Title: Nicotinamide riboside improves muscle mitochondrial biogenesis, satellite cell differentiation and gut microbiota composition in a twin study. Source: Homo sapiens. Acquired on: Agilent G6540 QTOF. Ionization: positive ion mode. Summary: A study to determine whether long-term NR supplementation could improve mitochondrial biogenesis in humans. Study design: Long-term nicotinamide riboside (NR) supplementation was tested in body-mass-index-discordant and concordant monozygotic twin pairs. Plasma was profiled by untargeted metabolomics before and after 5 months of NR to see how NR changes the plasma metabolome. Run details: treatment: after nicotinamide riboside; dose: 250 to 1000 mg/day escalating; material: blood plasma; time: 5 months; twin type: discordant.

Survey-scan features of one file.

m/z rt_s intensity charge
322.283 591 3.6e2 -
273.253 592 4.3e2 -
157.132 592 4.0e2 -
104.958 592 3.4e2 -
452.395 593 5.8e2 -
336.324 593 5.7e2 -
468.392 593 5.4e2 -
155.082 593 4.2e2 -
252.191 593 4.1e2 -
226.160 593 4.1e2 -
334.847 594 4.3e2 -
794.648 594 3.8e2 -
378.322 594 3.4e2 -
125.070 595 5.0e2 -
782.647 595 3.9e2 -
223.154 595 6.0e2 -
605.384 595 4.6e2 -
300.289 595 4.5e2 -
180.990 595 3.9e2 -
111.054 596 5.0e2 -
243.287 596 4.9e2 -
211.086 596 4.7e2 -
185.127 596 3.9e2 -
323.930 596 3.4e2 -
226.181 597 5.3e2 -
422.322 597 5.2e2 -
419.316 597 4.3e2 -
393.290 598 3.6e2 -
318.879 598 3.5e2 -
614.484 599 5.7e2 -
183.986 599 5.1e2 -
310.312 599 5.0e2 -
417.848 599 4.6e2 -
196.154 599 3.8e2 -
227.172 599 5.8e2 -
540.447 599 5.4e2 -
439.384 599 4.8e2 -
166.122 600 6.8e2 -
195.185 600 6.5e2 -
178.123 601 6.5e2 -
512.412 601 4.3e2 -
181.135 601 3.9e2 -
252.187 602 5.3e2 -
428.381 602 4.2e2 -
327.051 602 4.2e2 -
316.320 602 5.4e2 -
204.058 602 4.0e2 -
402.356 602 3.6e2 -
398.372 602 3.6e2 -
570.456 603 6.7e2 -
310.310 603 5.9e2 -
157.171 603 5.8e2 -
256.264 603 5.5e2 -
239.084 603 4.6e2 -
364.339 603 4.1e2 -
156.112 603 3.8e2 -
273.257 604 4.7e2 -
153.106 604 3.7e2 -
237.233 604 6.8e2 -
755.623 604 5.7e2 -
256.175 604 4.6e2 -
261.888 604 3.8e2 -
125.070 605 6.0e2 -
199.138 605 5.4e2 -
114.067 605 4.1e2 -
59.049 606 4.3e2 -
197.127 606 3.5e2 -
222.148 606 3.5e2 -
227.159 606 4.7e2 -
183.112 606 4.6e2 -
483.410 606 4.5e2 -
255.233 607 5.0e2 -
253.191 607 3.8e2 -
127.085 607 3.6e2 -
302.306 607 3.8e2 -
157.133 607 3.7e2 -
374.360 607 3.3e2 -
212.148 608 7.3e2 -
128.083 608 7.2e2 -
89.060 608 5.1e2 -
393.291 608 5.0e2 -
122.054 608 4.8e2 -
123.054 608 4.4e2 -
380.337 608 4.4e2 -
384.298 608 3.7e2 -
284.332 609 4.7e2 -
369.384 609 4.7e2 -
210.165 609 3.8e2 -
512.419 609 3.6e2 -
225.129 609 7.6e2 -
181.132 609 4.2e2 -
169.097 609 3.6e2 -
314.344 609 3.4e2 -
310.228 610 5.8e2 -
340.351 610 5.1e2 -
150.113 610 5.1e2 -
102.055 610 3.8e2 -
179.128 610 6.7e2 -
238.175 610 5.1e2 -
113.071 610 4.3e2 -
117.090 610 3.7e2 -
336.326 611 6.6e2 -
137.070 611 5.4e2 -
226.179 611 5.1e2 -
272.258 611 4.8e2 -
327.051 611 4.1e2 -
208.170 611 3.7e2 -
269.247 611 3.7e2 -
352.309 611 3.5e2 -
287.888 612 6.7e2 -
196.155 612 5.2e2 -
266.220 612 4.1e2 -
422.326 612 5.2e2 -
114.065 612 4.9e2 -
538.538 612 4.4e2 -
204.059 612 3.6e2 -
322.282 613 6.1e2 -
256.262 613 4.6e2 -
162.125 613 4.1e2 -
101.060 613 4.0e2 -
141.103 613 3.7e2 -
512.408 613 3.4e2 -
300.202 613 5.9e2 -
236.150 613 5.8e2 -
600.467 613 4.7e2 -
155.116 613 4.5e2 -
408.367 613 4.2e2 -
226.162 613 3.9e2 -
199.134 614 6.0e2 -
172.956 615 6.3e2 -
310.231 615 5.0e2 -
316.321 615 4.6e2 -
168.016 615 3.6e2 -
267.177 615 3.5e2 -
227.201 615 3.4e2 -
298.222 615 6.9e2 -
155.081 615 6.3e2 -
229.197 616 5.8e2 -
157.170 616 5.0e2 -
252.185 616 4.9e2 -
202.144 616 4.8e2 -
122.055 616 4.5e2 -
282.201 616 4.5e2 -
138.055 616 4.3e2 -
300.289 616 4.1e2 -
97.968 617 4.7e2 -
148.096 617 4.2e2 -
211.168 617 3.7e2 -
103.049 617 3.4e2 -
92.933 617 5.2e2 -
325.200 617 5.1e2 -
110.060 618 4.5e2 -
196.152 618 4.4e2 -
496.419 618 4.3e2 -
313.241 618 4.0e2 -
354.338 618 3.5e2 -
227.171 618 6.3e2 -
183.112 618 6.1e2 -
226.160 618 4.7e2 -
135.066 618 4.2e2 -
265.165 618 4.1e2 -
216.196 618 3.7e2 -
169.098 618 3.5e2 -
125.070 619 6.9e2 -
111.056 619 6.8e2 -
393.288 619 6.5e2 -
199.143 619 5.4e2 -
114.091 619 5.1e2 -
512.417 619 4.3e2 -
243.135 619 3.6e2 -
566.572 619 3.6e2 -
165.112 620 6.1e2 -
243.287 620 3.8e2 -
313.365 620 6.7e2 -
145.077 620 6.5e2 -
336.324 620 4.7e2 -
238.170 620 4.4e2 -
123.088 621 5.5e2 -
166.122 621 5.0e2 -
350.322 621 4.8e2 -
339.904 621 4.8e2 -
214.252 621 5.6e2 -
188.163 621 4.5e2 -
212.148 622 7.6e2 -
413.268 622 5.2e2 -
83.060 622 4.5e2 -
183.988 622 4.4e2 -
419.316 622 4.4e2 -
114.067 622 4.2e2 -
540.443 622 4.1e2 -
755.625 622 3.9e2 -
74.096 623 7.0e2 -
155.082 623 5.1e2 -
401.873 623 4.8e2 -
219.048 623 4.3e2 -
127.086 623 5.0e2 -
131.161 623 4.4e2 -
424.364 623 4.4e2 -
152.946 623 4.1e2 -
253.214 623 3.8e2 -
155.115 623 3.7e2 -
279.162 624 7.5e2 -
326.254 624 6.7e2 -
300.291 624 5.9e2 -
236.152 624 5.3e2 -
384.295 624 4.8e2 -
113.071 624 4.3e2 -
272.231 624 4.1e2 -
111.091 624 3.6e2 -
171.150 624 4.5e2 -
143.083 624 4.2e2 -
372.348 624 4.1e2 -
374.361 625 5.6e2 -
325.203 625 5.3e2 -
86.096 625 4.6e2 -
296.211 626 6.8e2 -
298.224 626 5.5e2 -
128.082 626 5.2e2 -
229.201 626 4.2e2 -
334.846 626 3.9e2 -
538.537 626 3.8e2 -
193.973 626 3.7e2 -
185.128 626 6.0e2 -
314.342 626 4.5e2 -
222.149 626 3.9e2 -
179.129 627 6.6e2 -
197.127 627 5.1e2 -
103.050 627 4.8e2 -
169.095 627 4.5e2 -
141.101 627 4.5e2 -
135.066 627 4.0e2 -
199.130 628 7.8e2 -
227.169 628 7.1e2 -
600.475 628 4.3e2 -
220.135 628 4.1e2 -
267.233 628 4.0e2 -
339.905 628 3.8e2 -
182.139 628 5.5e2 -
422.324 628 4.7e2 -
196.127 629 5.6e2 -
143.118 629 5.4e2 -
284.205 629 5.6e2 -
273.252 629 4.1e2 -
176.143 629 3.4e2 -
123.054 630 4.2e2 -
326.214 630 3.8e2 -
302.914 630 3.8e2 -
214.181 630 3.7e2 -
90.091 630 3.5e2 -
168.017 631 4.3e2 -
219.048 631 3.9e2 -
111.092 631 3.5e2 -
141.066 631 3.3e2 -
239.081 631 3.8e2 -
359.902 631 3.6e2 -
170.128 631 3.5e2 -
101.061 631 3.3e2 -
212.150 632 7.1e2 -
127.085 632 6.3e2 -
159.123 632 5.8e2 -
134.117 632 5.5e2 -
196.152 632 5.5e2 -
86.096 632 4.4e2 -
256.264 632 4.0e2 -
316.320 632 3.9e2 -
117.092 632 7.3e2 -
240.182 632 5.3e2 -
282.906 632 4.4e2 -
282.201 632 4.3e2 -
284.332 632 3.5e2 -
212.147 633 7.5e2 -
123.088 633 6.0e2 -
287.889 633 5.6e2 -
255.232 633 4.6e2 -
350.332 633 4.1e2 -
298.221 634 6.7e2 -
237.232 634 5.5e2 -
300.203 634 5.4e2 -
103.050 634 5.2e2 -
113.070 634 4.7e2 -
226.165 634 4.3e2 -
122.055 634 4.2e2 -
146.079 634 3.9e2 -
287.886 634 3.9e2 -
266.221 635 5.1e2 -
359.370 635 4.1e2 -
225.128 635 5.4e2 -
169.098 635 4.2e2 -
183.113 636 5.8e2 -
196.154 636 5.6e2 -
209.137 637 7.6e2 -
227.168 637 5.6e2 -
150.112 637 5.5e2 -
202.145 637 5.3e2 -
336.321 637 5.2e2 -
92.933 637 5.2e2 -
112.039 637 5.1e2 -
114.090 637 3.9e2 -
419.314 637 3.5e2 -
236.151 637 5.6e2 -
340.349 637 4.8e2 -
123.083 638 4.3e2 -
327.077 638 3.8e2 -
272.234 638 3.8e2 -
327.052 638 3.5e2 -
375.875 639 3.8e2 -
256.175 639 7.1e2 -
662.501 639 5.7e2 -
369.383 639 5.3e2 -
155.081 639 4.9e2 -
243.286 639 4.8e2 -
322.286 639 4.2e2 -
267.176 639 4.1e2 -
166.086 639 3.9e2 -
364.340 640 5.7e2 -
191.128 640 5.0e2 -
169.129 640 3.5e2 -
157.169 640 3.4e2 -
238.175 640 6.1e2 -
311.058 640 5.3e2 -
137.072 640 4.0e2 -
102.055 640 4.0e2 -
269.248 641 6.2e2 -
182.137 641 5.9e2 -
310.229 641 5.5e2 -
721.647 641 4.8e2 -
800.616 642 6.4e2 1
582.592 642 5.3e2 -
240.179 642 4.8e2 -
613.478 642 4.7e2 -
522.596 642 6.2e2 -
766.626 642 6.0e2 -
610.623 642 5.9e2 -
101.059 642 5.6e2 -
760.577 642 5.5e2 -
165.112 642 5.5e2 -
123.055 642 5.5e2 -
563.466 642 5.3e2 -
769.632 642 5.1e2 -
744.556 642 4.4e2 -
283.176 642 4.3e2 -
300.200 642 3.6e2 -
720.579 643 5.1e2 -
698.592 643 6.3e2 -
783.657 643 5.6e2 -
226.160 643 5.6e2 -
135.067 643 5.6e2 -
684.600 643 5.3e2 -
682.596 643 3.7e2 -
742.621 644 7.7e2 -
656.581 644 7.0e2 -
778.767 644 4.2e2 -
740.634 645 7.1e2 -
792.674 645 6.7e2 -
756.632 645 6.5e2 -
550.627 645 5.8e2 -
261.888 645 4.6e2 -
752.630 645 4.5e2 -
676.667 645 4.1e2 -
712.607 645 6.2e2 -
333.299 645 5.6e2 -
750.736 645 4.6e2 -
699.598 645 4.2e2 -
711.632 645 4.0e2 -
839.770 645 3.6e2 -
425.365 646 5.8e2 -
798.673 646 4.2e2 -
664.692 646 4.2e2 -
736.644 646 3.8e2 -
770.651 646 3.4e2 -
647.668 646 7.1e2 -
762.767 646 5.9e2 -
862.844 646 5.5e2 -
684.609 646 5.4e2 -
730.748 646 5.0e2 -
948.880 646 3.6e2 -
114.091 646 3.5e2 -
818.804 647 7.7e2 1
717.714 647 7.4e2 1
848.836 647 6.5e2 -
764.677 647 5.9e2 -
799.791 647 5.5e2 -
789.767 647 5.3e2 -
904.840 647 4.5e2 -
688.704 647 4.5e2 -
685.617 647 4.3e2 -
803.792 647 3.8e2 -
775.754 648 7.0e2 -
689.715 648 6.3e2 1
829.807 648 6.1e2 -
792.779 648 6.0e2 -
193.973 648 5.9e2 -
911.856 648 5.5e2 -
757.745 648 5.4e2 -
340.349 648 4.8e2 -
805.815 648 4.3e2 -
934.880 648 4.2e2 -
325.202 648 6.8e2 -
256.173 648 6.3e2 -
827.816 648 5.9e2 -
